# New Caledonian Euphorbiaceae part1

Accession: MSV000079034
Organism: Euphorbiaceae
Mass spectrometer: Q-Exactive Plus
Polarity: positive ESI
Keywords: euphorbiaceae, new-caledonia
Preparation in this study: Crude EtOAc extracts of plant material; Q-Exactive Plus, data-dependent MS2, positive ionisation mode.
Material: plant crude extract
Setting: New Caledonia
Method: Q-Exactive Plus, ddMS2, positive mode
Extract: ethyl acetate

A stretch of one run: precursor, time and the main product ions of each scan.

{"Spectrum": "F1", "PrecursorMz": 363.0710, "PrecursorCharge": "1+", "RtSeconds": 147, "mz_values": [63.9837, 135.0439, 151.0752, 175.0751, 187.0388, 191.0700, 203.0700, 215.0337, 216.0417, 219.0650, 220.0685, 231.0643, 233.0804, 244.0362, 247.0598, 259.0597, 275.0544, 279.0859, 293.0648, 303.0495], "intensity_values": [4, 40, 13, 41, 6, 6, 25, 9, 5, 100, 9, 5, 18, 4, 17, 17, 5, 5, 5, 33]}

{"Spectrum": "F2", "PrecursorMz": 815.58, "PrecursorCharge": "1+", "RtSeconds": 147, "mz_values": [63.9823, 63.9860, 149.0730, 402.0381, 426.2751, 513.8545, 657.7721, 815.5798], "intensity_values": [2, 7, 1, 1, 1, 1, 1, 100]}

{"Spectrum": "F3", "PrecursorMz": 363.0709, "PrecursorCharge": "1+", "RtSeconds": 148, "mz_values": [135.0439, 136.0469, 148.0516, 151.0752, 175.0751, 176.0784, 187.0386, 191.0700, 203.0700, 204.0734, 215.0337, 216.0405, 219.0649, 220.0683, 231.0643, 233.0805, 247.0597, 259.0597, 260.0632, 293.0650, 303.0495, 304.0528], "intensity_values": [40, 5, 5, 13, 43, 8, 5, 8, 22, 5, 8, 5, 100, 21, 4, 18, 14, 15, 4, 5, 27, 10]}

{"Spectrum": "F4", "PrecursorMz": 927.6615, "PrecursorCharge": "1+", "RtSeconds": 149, "mz_values": [927.6606], "intensity_values": [100]}

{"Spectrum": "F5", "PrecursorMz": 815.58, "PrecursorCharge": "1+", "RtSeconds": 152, "mz_values": [60.0450, 161.9800, 161.9954, 300.8998, 815.5800], "intensity_values": [1, 1, 1, 1, 100]}

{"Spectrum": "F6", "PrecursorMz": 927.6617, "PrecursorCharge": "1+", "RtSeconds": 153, "mz_values": [927.6606], "intensity_values": [100]}

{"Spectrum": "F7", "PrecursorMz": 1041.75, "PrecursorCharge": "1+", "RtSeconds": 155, "mz_values": [1040.7454, 1041.7477], "intensity_values": [80, 100]}

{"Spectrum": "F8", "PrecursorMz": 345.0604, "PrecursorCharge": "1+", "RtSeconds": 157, "mz_values": [285.0388, 313.0338, 314.0388, 315.0129, 329.0291, 330.0365, 331.0398, 345.0600], "intensity_values": [12, 100, 21, 13, 5, 96, 12, 78]}

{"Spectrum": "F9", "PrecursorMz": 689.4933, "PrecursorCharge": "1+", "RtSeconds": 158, "mz_values": [64.0053, 114.0913, 162.8640, 167.8780, 689.4922], "intensity_values": [13, 4, 1, 1, 100]}

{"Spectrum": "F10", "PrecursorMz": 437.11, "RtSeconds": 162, "mz_values": [63.9295, 63.9332, 114.0914, 195.0649, 261.0750, 288.0615, 289.0706, 290.0769, 293.1019, 303.0850, 306.0743, 321.0963, 322.0992, 331.0807, 334.0673, 349.0912, 350.0945, 405.0810], "intensity_values": [4, 10, 18, 20, 6, 5, 8, 6, 5, 6, 7, 35, 5, 4, 4, 100, 14, 12]}

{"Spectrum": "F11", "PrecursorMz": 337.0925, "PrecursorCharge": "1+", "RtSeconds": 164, "mz_values": [114.0916, 141.0184, 159.0287, 169.0132, 181.0857, 187.0233, 195.0652, 196.0687, 208.0735, 221.0811, 235.0968, 249.0767, 276.0623, 277.0703, 322.0670], "intensity_values": [17, 12, 12, 11, 27, 8, 100, 8, 5, 10, 8, 5, 4, 10, 4]}

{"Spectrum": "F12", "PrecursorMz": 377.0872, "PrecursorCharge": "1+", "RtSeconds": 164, "mz_values": [114.0915, 135.0439, 229.0495, 233.0801, 243.0650, 246.0515, 261.0753, 289.0703, 290.0735, 317.0657, 345.0599], "intensity_values": [15, 15, 10, 5, 6, 4, 33, 100, 10, 4, 18]}

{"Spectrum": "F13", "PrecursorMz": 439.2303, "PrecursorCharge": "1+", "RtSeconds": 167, "mz_values": [79.8877, 96.8935, 114.0912, 149.8277, 195.0649, 203.0520, 227.1737, 259.1656, 260.1690, 268.8865, 277.1763, 279.0848, 298.7583, 320.6929, 353.0865, 369.1879, 370.1904, 439.2294], "intensity_values": [2, 2, 17, 2, 2, 9, 2, 10, 3, 2, 4, 2, 2, 2, 3, 23, 9, 100]}

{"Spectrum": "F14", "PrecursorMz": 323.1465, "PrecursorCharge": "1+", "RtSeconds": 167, "mz_values": [63.9211, 98.0908, 114.0911, 123.8405, 128.8257, 135.0435, 155.0070, 155.9072, 168.8523, 203.0704, 269.0039, 323.1457], "intensity_values": [40, 2, 4, 2, 2, 4, 3, 2, 2, 4, 2, 100]}

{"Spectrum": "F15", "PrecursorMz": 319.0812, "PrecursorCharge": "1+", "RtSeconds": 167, "mz_values": [163.0382, 168.0049, 183.0285, 203.0702, 231.0644, 277.0702, 319.0795], "intensity_values": [27, 6, 100, 17, 11, 6, 6]}

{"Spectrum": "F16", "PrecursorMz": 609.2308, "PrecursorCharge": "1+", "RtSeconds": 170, "mz_values": [64.0595, 114.0834, 114.0913, 238.1759, 260.1329, 271.3048, 382.1372, 394.1375, 397.1266, 398.1344, 407.7098, 412.1481, 413.1524, 513.3120, 558.5121, 609.2247], "intensity_values": [73, 4, 24, 5, 5, 6, 22, 24, 28, 6, 6, 100, 20, 6, 6, 10]}

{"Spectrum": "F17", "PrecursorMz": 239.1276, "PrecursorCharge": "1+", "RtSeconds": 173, "mz_values": [57.0339, 69.0702, 81.0702, 83.0495, 85.0287, 89.0599, 93.0701, 95.0858, 97.0648, 105.0695, 107.0855, 109.0649, 109.1012, 111.0442, 113.0960, 119.0850, 121.0647, 125.0959, 133.1010, 135.0807, 137.0956, 139.0749, 147.0909, 151.1114, 153.0902, 155.1063, 158.1529, 161.0959, 163.0750, 179.1066, 180.1096, 197.1171, 203.1059, 215.9185, 221.1159], "intensity_values": [5, 5, 7, 12, 100, 21, 8, 39, 30, 4, 34, 5, 15, 15, 19, 4, 14, 77, 5, 6, 50, 28, 13, 7, 16, 7, 5, 27, 22, 36, 6, 5, 6, 4, 5]}

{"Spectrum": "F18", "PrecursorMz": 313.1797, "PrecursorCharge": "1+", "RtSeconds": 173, "mz_values": [57.0703, 69.0702, 71.0860, 81.0701, 95.0857, 109.1013, 111.0806, 133.0646, 161.0592, 171.0800, 185.0961, 197.0958, 199.1112, 200.1145, 201.0908, 209.0955, 210.0993, 211.1111, 213.0903, 218.8676, 223.1111, 224.1165, 225.0904, 225.1258, 227.1060, 228.1093, 229.1216, 239.1050, 241.1220, 243.1009, 253.1211, 265.1582, 267.1737, 277.1582, 295.1687, 313.1789], "intensity_values": [21, 9, 12, 9, 14, 12, 10, 9, 20, 16, 12, 16, 62, 9, 10, 52, 9, 57, 24, 9, 45, 6, 25, 18, 100, 11, 12, 19, 12, 11, 12, 16, 32, 14, 26, 14]}

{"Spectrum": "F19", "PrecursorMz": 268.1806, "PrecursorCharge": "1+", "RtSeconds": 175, "mz_values": [74.0969, 175.1226, 195.0913, 196.0948, 268.1799], "intensity_values": [100, 12, 50, 4, 15]}

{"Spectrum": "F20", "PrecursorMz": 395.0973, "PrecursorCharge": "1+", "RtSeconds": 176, "mz_values": [114.0913, 195.0649, 274.0463, 275.0545, 289.0699, 293.1013, 294.1047, 318.0732, 321.0961], "intensity_values": [15, 25, 5, 5, 11, 100, 11, 8, 6]}

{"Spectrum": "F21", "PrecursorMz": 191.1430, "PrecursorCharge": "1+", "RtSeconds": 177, "mz_values": [67.0547, 69.0703, 71.0496, 79.0547, 81.0702, 83.0495, 85.0652, 91.0545, 93.0702, 95.0494, 95.0857, 97.0649, 105.0700, 105.9631, 107.0856, 109.0648, 109.1013, 110.1048, 111.0803, 119.0855, 121.0648, 121.1011, 123.0803, 131.0854, 133.1010, 135.0802, 135.1162, 145.1009, 147.1166, 149.0960, 149.1322, 158.1088, 163.1479, 173.1322, 174.1354, 191.1427], "intensity_values": [13, 6, 29, 4, 10, 4, 14, 5, 11, 11, 12, 12, 19, 4, 65, 11, 71, 4, 4, 9, 11, 48, 17, 39, 34, 35, 4, 13, 26, 11, 19, 8, 4, 55, 6, 100]}

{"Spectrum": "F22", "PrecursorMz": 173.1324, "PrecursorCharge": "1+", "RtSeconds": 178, "mz_values": [105.0700, 119.0856, 131.0853, 131.9295, 132.0885, 144.0933, 145.1009, 149.9402, 158.1088, 173.1322], "intensity_values": [3, 5, 53, 2, 4, 2, 16, 3, 13, 100]}

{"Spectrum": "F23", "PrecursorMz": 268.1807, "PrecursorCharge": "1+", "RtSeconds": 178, "mz_values": [74.0969, 91.0576, 175.1226, 195.0913, 196.0939, 268.1802], "intensity_values": [100, 5, 12, 46, 5, 15]}

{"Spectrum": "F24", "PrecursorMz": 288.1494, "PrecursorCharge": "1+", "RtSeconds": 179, "mz_values": [94.0654, 195.0914, 196.0949, 288.1490], "intensity_values": [9, 100, 10, 64]}

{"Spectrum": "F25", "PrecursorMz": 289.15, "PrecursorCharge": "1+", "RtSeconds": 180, "mz_values": [94.0654, 195.0913, 196.0948, 289.1519], "intensity_values": [11, 100, 21, 24]}

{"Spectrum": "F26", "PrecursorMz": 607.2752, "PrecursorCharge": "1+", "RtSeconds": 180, "mz_values": [145.0282, 177.0543, 178.0580, 233.1532], "intensity_values": [19, 100, 5, 7]}

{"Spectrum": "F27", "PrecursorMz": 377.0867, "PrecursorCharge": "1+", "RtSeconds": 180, "mz_values": [313.0332, 319.0442, 329.0288, 344.0520, 345.0583, 347.0391, 348.0424, 361.0548, 362.0624, 363.0659, 377.0861], "intensity_values": [5, 11, 11, 26, 10, 71, 9, 35, 100, 13, 56]}

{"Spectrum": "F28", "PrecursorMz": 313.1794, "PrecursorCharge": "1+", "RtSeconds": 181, "mz_values": [57.0340, 57.0706, 69.0703, 71.0861, 81.0705, 95.0855, 109.1015, 111.0807, 114.0912, 159.0800, 161.0593, 171.0804, 187.0753, 197.0960, 199.1119, 201.0909, 209.0957, 211.1115, 213.0907, 218.8681, 223.1111, 225.0915, 225.1273, 227.1062, 228.1103, 239.1067, 241.1222, 243.1013, 253.1218, 265.1584, 266.1307, 267.1738, 277.1590, 295.1693, 298.0464, 313.1814], "intensity_values": [6, 25, 7, 18, 14, 21, 6, 6, 13, 7, 22, 18, 7, 12, 55, 17, 47, 42, 20, 14, 36, 24, 14, 100, 12, 17, 16, 6, 14, 20, 10, 22, 15, 29, 12, 11]}

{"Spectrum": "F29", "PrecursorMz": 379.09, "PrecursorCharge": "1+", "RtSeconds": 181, "mz_values": [314.0378, 320.0471, 330.0320, 345.0557, 346.0599, 347.0346, 348.0425, 349.0447, 362.0587, 363.0654, 364.0679, 379.0918], "intensity_values": [5, 14, 12, 28, 17, 8, 75, 26, 42, 100, 35, 25]}

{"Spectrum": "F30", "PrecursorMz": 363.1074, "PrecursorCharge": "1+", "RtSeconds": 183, "mz_values": [63.8988, 114.0915, 139.0387, 149.0230, 153.0180, 154.0622, 167.0337, 167.0699, 169.0858, 181.0856, 182.0891, 195.0286, 206.0575, 209.0809, 233.0810, 261.0755, 286.0829, 287.0840, 289.1065, 302.0780, 317.0999, 345.0956], "intensity_values": [22, 7, 6, 26, 100, 20, 21, 16, 10, 93, 8, 57, 6, 15, 9, 23, 38, 4, 26, 9, 13, 6]}

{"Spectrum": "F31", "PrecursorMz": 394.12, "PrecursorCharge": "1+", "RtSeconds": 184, "mz_values": [98.0964, 153.0541, 154.0620, 166.0623, 167.0702, 168.0051, 169.0850, 178.0621, 179.0334, 180.0367, 181.0855, 182.0206, 182.0889, 183.0284, 184.0320, 193.0859, 197.0437, 206.0563, 209.0804, 210.0152, 210.0836, 225.0388, 226.0420, 261.0745, 273.0748, 301.0696, 311.1166, 315.0855, 316.0926, 317.0633, 317.0967, 319.1167, 320.1218, 332.0862, 347.1120, 360.0806], "intensity_values": [4, 5, 12, 4, 9, 5, 5, 4, 22, 5, 100, 17, 21, 72, 13, 4, 10, 7, 17, 11, 5, 42, 10, 7, 6, 9, 5, 14, 28, 4, 12, 18, 9, 7, 5, 4]}

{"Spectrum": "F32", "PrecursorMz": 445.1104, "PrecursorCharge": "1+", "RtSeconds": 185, "mz_values": [115.0365, 294.0494, 325.0676, 326.0708, 353.0621], "intensity_values": [7, 20, 100, 14, 5]}

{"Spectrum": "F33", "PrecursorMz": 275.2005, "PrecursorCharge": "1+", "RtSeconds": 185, "mz_values": [55.0548, 67.0546, 69.0702, 79.0545, 81.0701, 83.0858, 90.0681, 91.0545, 93.0701, 95.0857, 105.0701, 107.0858, 109.1012, 117.0697, 119.0854, 120.0889, 121.0647, 121.1009, 131.0850, 133.1011, 134.1043, 135.1166, 137.0595, 145.1008, 147.1165, 151.0753, 157.1009, 159.1163, 161.1322, 171.1171, 173.1321, 208.8830, 226.8932, 229.1939, 257.1899, 275.1997], "intensity_values": [16, 13, 7, 8, 22, 7, 3, 30, 19, 21, 54, 24, 5, 5, 63, 4, 3, 12, 7, 65, 4, 5, 4, 19, 70, 4, 5, 20, 33, 4, 5, 6, 16, 3, 12, 100]}

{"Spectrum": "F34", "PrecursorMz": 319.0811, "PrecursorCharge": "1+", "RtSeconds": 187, "mz_values": [121.0282, 171.0434, 173.0590, 203.0697, 204.0736, 216.0413, 231.0646, 232.0684, 259.0605, 277.0696, 278.0740], "intensity_values": [36, 19, 5, 100, 6, 34, 72, 5, 4, 57, 4]}

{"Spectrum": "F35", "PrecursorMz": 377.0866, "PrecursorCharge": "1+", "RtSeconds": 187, "mz_values": [63.9758, 63.9795, 114.0912, 319.0441, 329.0285, 344.0519, 345.0582, 347.0393, 348.0410, 361.0548, 362.0622, 363.0651, 377.0864], "intensity_values": [22, 9, 14, 11, 7, 31, 12, 62, 5, 33, 100, 13, 58]}

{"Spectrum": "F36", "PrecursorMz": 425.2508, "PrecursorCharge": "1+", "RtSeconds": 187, "mz_values": [71.0742, 114.0915, 234.7474, 419.7317, 425.2496], "intensity_values": [4, 34, 4, 5, 100]}

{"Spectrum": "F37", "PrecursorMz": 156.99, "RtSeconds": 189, "mz_values": [53.9397, 74.9380, 78.9973, 92.9483, 97.0078, 106.9920, 110.0714, 115.9640, 125.0024, 126.9553, 133.9500, 133.9744], "intensity_values": [6, 17, 11, 6, 33, 65, 5, 62, 100, 8, 4, 13]}

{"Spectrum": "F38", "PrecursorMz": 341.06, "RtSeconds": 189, "mz_values": [69.0706, 96.0813, 114.0913, 125.8376, 137.0593, 218.8676, 228.1594, 241.0849, 249.1268, 253.1214, 267.1372, 277.1233, 281.0897, 291.0988, 295.1353, 299.2556, 323.9622, 333.1885], "intensity_values": [5, 5, 100, 4, 10, 7, 7, 11, 5, 7, 6, 5, 5, 6, 7, 5, 5, 5]}

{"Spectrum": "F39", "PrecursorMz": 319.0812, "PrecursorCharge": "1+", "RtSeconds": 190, "mz_values": [121.0283, 171.0435, 173.0596, 201.1273, 203.0699, 204.0735, 216.0412, 219.1374, 231.0646, 232.0676, 277.0701, 278.0740, 283.2040], "intensity_values": [35, 16, 7, 5, 100, 9, 23, 5, 66, 5, 50, 6, 14]}

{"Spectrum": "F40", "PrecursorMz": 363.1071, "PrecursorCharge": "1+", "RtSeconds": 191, "mz_values": [64.0590, 119.0491, 135.0436, 147.0437, 151.0754, 167.0702, 168.0050, 175.0386, 180.0779, 183.0285, 184.0314, 186.0158, 201.0388, 207.0648, 208.0687, 209.0441, 219.0646, 247.0594, 293.0645], "intensity_values": [6, 8, 5, 11, 5, 6, 9, 42, 5, 100, 6, 7, 9, 40, 4, 8, 12, 4, 4]}
